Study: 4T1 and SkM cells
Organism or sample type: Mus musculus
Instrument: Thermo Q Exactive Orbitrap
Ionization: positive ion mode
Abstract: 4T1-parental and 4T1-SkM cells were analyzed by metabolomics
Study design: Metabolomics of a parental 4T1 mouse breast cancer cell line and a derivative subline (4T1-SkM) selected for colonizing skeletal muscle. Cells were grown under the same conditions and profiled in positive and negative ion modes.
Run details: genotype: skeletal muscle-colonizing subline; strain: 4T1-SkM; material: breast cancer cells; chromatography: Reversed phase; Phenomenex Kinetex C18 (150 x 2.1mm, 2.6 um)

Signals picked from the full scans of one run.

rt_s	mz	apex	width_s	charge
37	198.957	6.7e5	1	-
37	135.003	6.6e5	2	-
37	272.944	5.7e5	1	-
37	288.921	4.6e5	1	-
37	362.926	1.6e7	2	1
37	430.913	1.4e7	2	1
37	498.900	9.0e6	2	1
37	566.888	9.0e6	1	1
37	634.875	7.8e6	1	1
37	702.863	6.8e6	1	1
37	770.850	4.9e6	1	1
37	838.838	3.6e6	1	1
37	668.869	2.3e6	1	-
37	185.115	2.3e6	2	1
37	600.882	2.2e6	1	-
37	906.825	2.0e6	1	-
37	736.856	1.9e6	1	-
37	804.844	1.2e6	1	-
37	974.813	8.7e5	1	-
37	514.874	6.4e5	2	-
37	532.894	6.3e5	1	-
37	582.862	4.8e5	1	-
37	608.870	4.8e5	1	-
37	226.951	6.5e7	2	1
37	90.977	5.1e7	2	1
37	158.964	2.2e7	2	-
37	294.939	1.0e7	2	1
37	242.925	3.3e6	2	1
37	105.042	2.4e6	3	1
37	378.900	1.1e6	2	-
37	446.887	9.2e5	2	-
37	310.913	8.0e5	1	-
37	106.950	7.5e5	2	-
37	174.938	5.5e5	2	-
38	164.930	4.2e7	5	-
38	232.917	1.4e7	1	-
38	300.905	1.3e7	1	-
38	368.892	7.1e6	1	-
38	436.879	6.4e6	1	-
38	322.887	4.4e6	1	-
38	504.866	4.2e6	1	-
38	352.876	3.8e6	1	-
38	254.899	3.7e6	1	-
38	262.907	3.6e6	1	-
38	284.889	3.5e6	1	-
38	278.923	3.3e6	1	-
38	180.904	2.6e6	7	-
38	210.935	1.4e6	1	-
38	186.912	1.3e6	2	-
38	248.891	1.1e6	1	-
38	330.894	1.1e6	1	-
38	183.975	8.8e5	5	-
38	124.938	6.9e5	7	-
38	306.870	6.8e5	1	-
38	494.816	6.3e5	1	-
38	352.897	2.6e6	1	-
38	420.885	1.9e6	1	-
38	426.851	1.6e6	1	-
38	358.863	1.4e6	1	-
38	488.872	1.2e6	2	-
38	312.858	1.1e6	1	-
38	354.894	7.8e5	1	-
38	556.859	7.2e5	1	-
38	422.881	5.1e5	2	-
38	360.860	4.8e5	1	-
38	216.923	1.6e7	2	1
38	290.876	2.5e6	2	-
38	284.910	1.9e6	1	-
38	280.092	1.3e6	2	-
38	410.856	1.3e6	1	-
38	344.866	1.2e6	1	-
38	244.870	1.1e6	2	-
38	412.853	8.5e5	1	-
38	416.822	7.9e5	1	-
38	292.873	6.8e5	2	-
38	286.907	6.2e5	1	-
39	274.881	2.6e6	2	-
39	342.869	1.9e6	1	-
39	276.878	1.6e6	2	-
39	400.827	1.2e6	1	-
39	402.824	1.1e6	2	-
39	348.834	9.6e5	2	-
39	460.782	8.0e5	1	-
39	268.894	7.9e5	2	-
39	406.793	6.8e5	2	-
39	408.790	6.5e5	2	-
39	468.814	6.4e5	1	-
39	458.785	6.3e5	1	-
39	470.811	5.9e5	1	-
39	302.829	5.9e5	2	-
39	350.831	5.0e5	2	-
39	148.935	4.3e6	2	-
39	332.840	1.9e6	2	-
39	392.795	1.9e6	2	-
39	334.837	1.7e6	2	-
39	390.798	1.7e6	1	-
39	150.932	1.3e6	2	-
39	450.754	1.2e6	2	-
39	394.792	9.2e5	2	-
39	508.712	8.5e5	2	-
39	448.757	7.7e5	2	-
39	452.751	7.5e5	2	-
39	518.741	6.0e5	1	-
39	466.748	5.7e5	1	-
39	336.833	5.6e5	1	-
39	576.700	4.6e5	1	-
39	506.715	4.6e5	1	-
39	80.948	5.5e7	2	-
39	82.945	1.9e7	2	-
39	206.894	9.2e6	2	1
39	222.888	4.9e6	4	-
39	264.852	4.9e6	2	-
39	266.849	4.9e6	2	-
39	324.808	3.3e6	2	-
39	322.811	2.6e6	2	-
39	382.766	2.4e6	1	-
39	282.844	2.2e6	3	-
39	98.919	1.6e6	2	-
39	326.805	1.6e6	2	-
39	440.725	1.5e6	1	-
39	384.763	1.5e6	1	-
39	380.769	1.5e6	1	-
39	268.846	1.5e6	2	-
39	398.761	1.3e6	3	-
39	442.722	1.2e6	1	-
39	222.868	1.0e6	2	-
39	210.888	9.8e5	2	-
39	498.683	8.9e5	1	-
39	500.680	8.4e5	1	-
39	121.974	7.9e5	2	-
39	438.728	7.7e5	2	-
39	224.865	7.1e5	2	-
39	282.823	6.4e5	2	-
39	510.709	6.3e5	2	-
39	400.758	5.9e5	3	-
39	280.826	5.9e5	2	-
39	340.782	5.9e5	1	-
39	558.639	5.9e5	1	-
39	444.719	5.8e5	1	-
39	398.741	5.7e5	1	-
39	238.862	5.5e5	5	-
39	556.642	5.4e5	1	-
39	502.678	5.3e5	1	-
39	566.671	5.2e5	1	-
39	342.800	5.2e5	3	-
39	386.760	5.0e5	1	-
39	568.668	4.9e5	2	-
40	138.906	1.0e7	2	-
40	256.820	9.9e6	2	-
40	254.823	7.6e6	2	-
40	140.903	6.4e6	2	-
40	198.862	6.4e6	2	-
40	196.865	6.4e6	2	-
40	96.922	5.9e6	2	-
40	258.817	4.6e6	2	-
40	280.847	3.6e6	3	-
40	200.859	1.9e6	2	-
40	338.806	1.7e6	3	-
40	340.803	1.7e6	3	-
40	224.885	1.5e6	5	-
40	272.794	1.4e6	2	-
40	206.055	1.4e6	2	-
40	456.719	1.3e6	3	-
40	318.773	1.1e6	2	-
40	396.764	9.8e5	3	-
40	270.797	9.8e5	2	-
40	260.814	9.3e5	2	-
40	142.901	9.0e5	2	-
40	458.716	8.0e5	3	-
40	454.722	7.6e5	2	-
40	274.791	7.0e5	2	-
40	516.675	6.0e5	2	-
40	332.750	6.0e5	2	-
40	214.836	5.9e5	2	-
40	212.839	5.9e5	2	-
40	328.756	5.6e5	2	-
40	314.779	5.2e6	2	-
40	372.738	3.9e6	2	-
40	316.776	3.3e6	2	-
40	312.782	3.2e6	2	-
40	374.735	2.9e6	2	-
40	430.696	2.5e6	2	-
40	432.693	2.3e6	2	-
40	370.741	1.9e6	2	-
40	490.651	1.5e6	2	-
40	488.655	1.4e6	2	-
40	376.732	1.3e6	2	-
40	434.690	1.2e6	2	-
40	316.824	1.2e6	3	-
40	428.699	1.2e6	2	-
40	318.821	1.1e6	3	-
40	548.610	1.0e6	1	-
40	388.711	8.6e5	2	-
40	492.649	8.6e5	2	-
40	330.753	8.4e5	2	-
40	434.738	8.3e5	3	-
40	606.569	8.2e5	1	-
40	374.782	8.0e5	3	-
40	550.607	7.7e5	1	-
40	390.709	7.6e5	2	-
40	546.613	7.6e5	2	-
40	514.678	7.0e5	2	-
40	608.566	6.9e5	1	-
40	448.667	6.2e5	2	-
40	486.657	6.2e5	2	-
40	432.741	5.8e5	2	-
40	446.670	5.6e5	2	-
40	572.637	5.1e5	2	-
40	666.525	5.1e5	1	-
40	604.572	5.0e5	1	-
40	574.634	4.9e5	2	-
40	184.073	4.0e6	2	-
40	260.862	1.5e6	4	-
40	258.110	1.4e6	2	1
40	106.086	1.1e6	2	-
40	376.779	9.3e5	3	-
40	130.050	8.1e5	3	-
40	203.052	7.9e5	3	1
40	147.076	5.6e5	2	-
40	436.735	5.4e5	3	-
41	104.107	2.0e7	2	1
41	258.865	2.3e6	6	-
41	200.907	1.3e6	5	-
41	148.060	1.9e6	3	1
41	436.782	5.6e5	4	-
41	192.024	5.4e5	3	-
41	438.779	5.3e5	4	-
41	400.806	4.6e5	5	-
41	142.948	3.0e7	7	-
41	118.086	1.1e7	2	1
41	162.112	2.5e6	2	1
41	342.847	1.5e6	5	-
41	284.888	1.1e6	4	-
41	158.922	9.7e5	4	-
41	378.824	5.8e5	4	-
41	116.995	4.9e5	3	-
42	98.984	5.4e7	3	1
42	132.077	1.9e7	2	1
42	140.011	9.2e6	3	1
42	262.906	7.2e6	4	-
42	320.865	2.2e6	4	-
42	240.925	2.1e6	3	-
42	120.966	1.3e6	4	-
42	116.071	9.8e5	3	1
42	404.847	7.5e5	4	-
42	322.862	6.8e5	4	-
42	382.865	1.9e6	3	-
42	278.880	6.5e5	3	-
42	360.883	6.2e5	3	-
42	502.824	5.5e5	3	-
42	150.112	8.9e6	3	1
42	172.094	6.3e5	2	1
43	146.118	5.7e5	2	1
44	84.044	8.5e5	13	-
44	194.139	6.5e5	2	-
47	178.993	8.8e5	4	1
49	244.093	1.9e6	2	1
49	266.074	9.4e5	2	1
49	90.977	6.2e5	4	-
49	112.050	7.2e5	2	-
50	348.070	1.6e6	2	1
50	370.052	5.0e5	2	-
50	218.984	7.9e5	7	1
50	172.956	4.7e5	28	-
51	130.602	6.0e5	2	-
51	136.062	1.7e6	2	1
51	332.562	9.5e5	2	2
51	664.116	5.6e5	2	1
51	118.086	1.2e7	2	1
51	152.057	4.4e6	1	1
51	72.081	2.4e6	2	1
51	174.039	5.7e5	1	-
52	194.139	2.0e7	2	1
52	132.102	5.8e5	3	-
53	308.091	5.6e7	1	1
53	307.083	8.3e6	1	2
53	330.073	6.5e6	1	1
53	133.032	4.9e6	1	-
53	192.159	3.8e6	1	1
53	204.123	3.4e6	1	1
53	86.096	3.0e6	1	1
53	113.035	1.5e6	1	-
53	613.159	1.2e6	1	-
53	144.605	9.5e5	1	-
53	175.119	7.2e5	1	-
53	288.203	5.3e5	1	-
53	134.118	5.3e5	1	-
54	123.055	3.6e7	1	1
54	137.046	3.1e7	1	1
54	150.058	1.7e7	1	1
54	130.050	8.9e6	1	-
54	238.165	6.8e6	1	-
54	170.081	4.0e6	1	-
54	159.028	2.6e6	1	-
54	215.016	1.8e6	1	1
54	352.055	6.2e5	1	1
54	102.128	5.6e5	2	-
54	156.077	5.0e5	1	-
54	74.096	3.3e6	2	1
54	219.134	7.1e5	3	1
54	268.104	6.6e6	1	1
54	136.062	5.9e5	2	-
54	204.063	4.7e5	1	-
55	182.081	1.4e7	2	1
55	136.076	3.0e6	2	1
55	165.055	2.6e6	2	1
55	147.044	4.8e5	1	-
55	119.049	4.7e5	1	-
55	81.520	6.3e5	8	-
55	161.597	5.2e5	1	2
57	284.099	1.6e6	1	1
57	152.057	9.0e5	2	-
57	137.046	1.6e7	2	1
57	269.088	5.4e6	2	1
57	291.070	2.7e6	2	1
58	178.107	1.8e6	2	1
58	200.089	1.8e6	2	1
58	81.520	8.1e5	3	-
58	116.071	7.5e5	2	1
58	132.102	2.7e7	2	1
58	86.096	5.8e6	2	1
61	132.102	4.3e7	2	1
61	86.096	7.3e6	2	1
62	81.520	1.0e6	4	-
63	282.191	6.6e5	1	-
65	81.520	1.2e6	5	-
65	173.078	2.1e6	2	1
65	151.097	7.0e5	2	-
66	269.113	4.6e5	2	-
67	203.139	6.9e5	1	1
67	98.512	1.5e6	47	-
67	189.123	1.3e6	2	1
67	113.964	9.4e5	55	-
68	102.034	1.3e7	52	-
68	102.535	1.1e6	52	-
70	253.118	6.3e5	2	1
78	79.018	8.2e5	50	-
78	88.023	7.8e5	32	-
79	182.985	1.4e6	53	-
79	81.520	1.1e6	3	-
80	81.520	1.1e6	2	-
83	125.986	2.0e6	53	-
83	81.520	1.3e6	2	-
84	90.526	6.2e6	48	-
84	166.086	2.4e7	2	1
84	120.081	1.4e7	2	1
85	99.531	3.7e6	52	-
87	167.013	4.2e6	49	-
87	143.997	1.3e6	53	-
87	81.520	1.2e6	8	-
92	81.520	1.1e6	4	-
93	163.133	9.1e5	68	-
95	219.134	7.7e5	2	1
95	81.520	1.0e6	2	-
97	199.988	4.7e5	51	-
97	195.123	1.4e6	2	1
97	217.104	7.0e5	2	1
97	158.961	6.0e5	48	1
97	139.982	5.9e5	47	-
98	220.118	2.0e6	2	1
101	81.520	9.3e5	2	-
101	99.512	7.4e5	11	-
101	223.108	1.0e6	1	1
101	638.807	7.9e5	1	-
101	638.556	4.9e5	1	2
101	237.123	5.0e5	1	-
103	204.160	6.0e5	1	-
103	232.155	2.7e6	1	1
103	239.149	7.6e5	1	-
103	153.139	6.6e5	3	1
103	229.155	5.3e5	2	-
103	205.098	5.4e6	1	1
104	218.175	3.4e6	1	1
104	231.171	5.0e5	2	-
104	262.201	1.9e6	1	1
104	705.140	9.7e5	1	-
104	705.224	8.4e5	1	-
104	278.196	8.3e5	1	-
104	705.307	6.8e5	1	-
104	769.152	6.6e5	1	-
104	650.976	6.4e5	1	-
104	769.242	6.1e5	1	-
104	705.056	6.0e5	1	3
104	651.053	5.5e5	1	-
104	769.061	4.7e5	1	-
105	245.186	8.8e5	1	-
106	130.159	1.1e7	2	1
106	114.091	1.9e6	1	-
106	81.521	9.5e5	5	-
106	279.170	7.5e5	1	1
106	111.039	3.0e6	7	-
106	97.991	1.3e6	52	-
106	90.507	9.7e5	4	-
106	124.087	7.4e5	11	1
106	149.023	6.5e5	2	-
106	115.964	5.8e5	11	-
106	156.991	5.0e6	10	1
106	122.547	4.4e6	6	-
106	139.018	4.2e6	6	1
106	139.988	3.0e6	11	1
